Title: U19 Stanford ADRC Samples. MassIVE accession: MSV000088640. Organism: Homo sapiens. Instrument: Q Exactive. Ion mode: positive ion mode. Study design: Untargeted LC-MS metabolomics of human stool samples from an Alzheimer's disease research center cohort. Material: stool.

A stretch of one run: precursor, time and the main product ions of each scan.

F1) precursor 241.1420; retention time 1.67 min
M/Z, rel_int [%]
86.0601, 11
95.0492, 8
95.0856, 7
109.0651, 9
123.0807, 7
141.0914, 8
149.0963, 8
183.1020, 7
207.1383, 7
241.1411, 100

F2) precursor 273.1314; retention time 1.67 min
M/Z, rel_int [%]
86.0601, 17
99.0441, 7
109.0651, 8
127.0753, 7
135.0808, 11
152.1073, 7
170.8535, 7
193.0864, 11
239.0913, 11
273.1311, 100

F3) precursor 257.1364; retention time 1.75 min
M/Z, rel_int [%]
81.0702, 8
86.0601, 6
89.0598, 8
99.0443, 10
109.0650, 6
111.0807, 6
133.0865, 5
161.0962, 7
239.1248, 6
257.1363, 100

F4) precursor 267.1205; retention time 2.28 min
M/Z, rel_int [%]
99.0441, 2
101.0597, 1
109.0649, 2
121.1015, 1
123.0806, 1
149.0963, 1
191.1072, 2
209.1175, 2
249.1491, 2
267.1205, 100

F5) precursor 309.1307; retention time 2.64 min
M/Z, rel_int [%]
86.0966, 16
99.0442, 14
101.0600, 10
107.0857, 10
109.0649, 15
125.0964, 14
196.0976, 13
234.0864, 12
293.1364, 10
309.1310, 100

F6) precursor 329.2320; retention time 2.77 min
M/Z, rel_int [%]
99.0442, 85
107.0857, 73
123.0806, 97
125.0963, 66
127.0757, 59
127.1120, 100
189.1279, 65
209.1176, 97
277.1433, 60
295.1542, 73

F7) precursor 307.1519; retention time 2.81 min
M/Z, rel_int [%]
99.0442, 4
109.0650, 3
125.0964, 3
133.1014, 4
139.0392, 4
164.0708, 3
165.0740, 3
167.0681, 5
289.1415, 3
307.1518, 100

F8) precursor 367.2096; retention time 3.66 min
M/Z, rel_int [%]
72.0812, 9
86.0966, 7
89.1075, 10
95.0857, 9
99.0441, 10
107.0858, 7
109.0650, 9
183.1021, 7
322.1396, 8
367.2097, 100

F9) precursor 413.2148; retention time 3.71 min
M/Z, rel_int [%]
99.0443, 10
107.0859, 11
109.1018, 10
111.0810, 10
121.1016, 11
124.0762, 10
125.0966, 13
167.1071, 10
290.1031, 14
413.2150, 100

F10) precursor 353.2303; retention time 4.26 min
M/Z, rel_int [%]
81.0699, 11
91.0543, 8
93.0700, 8
95.0857, 9
109.1013, 9
119.0858, 7
149.1328, 8
159.1170, 7
247.1331, 8
353.2300, 100

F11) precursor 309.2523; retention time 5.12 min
M/Z, rel_int [%]
67.0545, 8
69.0702, 9
81.0703, 7
90.9767, 10
91.8922, 8
123.0809, 15
138.9430, 8
275.2011, 7
293.2108, 11
309.2518, 100

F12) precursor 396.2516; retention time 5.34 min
M/Z, rel_int [%]
85.0286, 7
91.8906, 5
91.8930, 4
125.9973, 4
172.0535, 4
220.9346, 4
311.1892, 6
329.1993, 5
379.3156, 9
396.2512, 100

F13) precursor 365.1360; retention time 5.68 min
M/Z, rel_int [%]
243.0993, 4
365.1361, 100
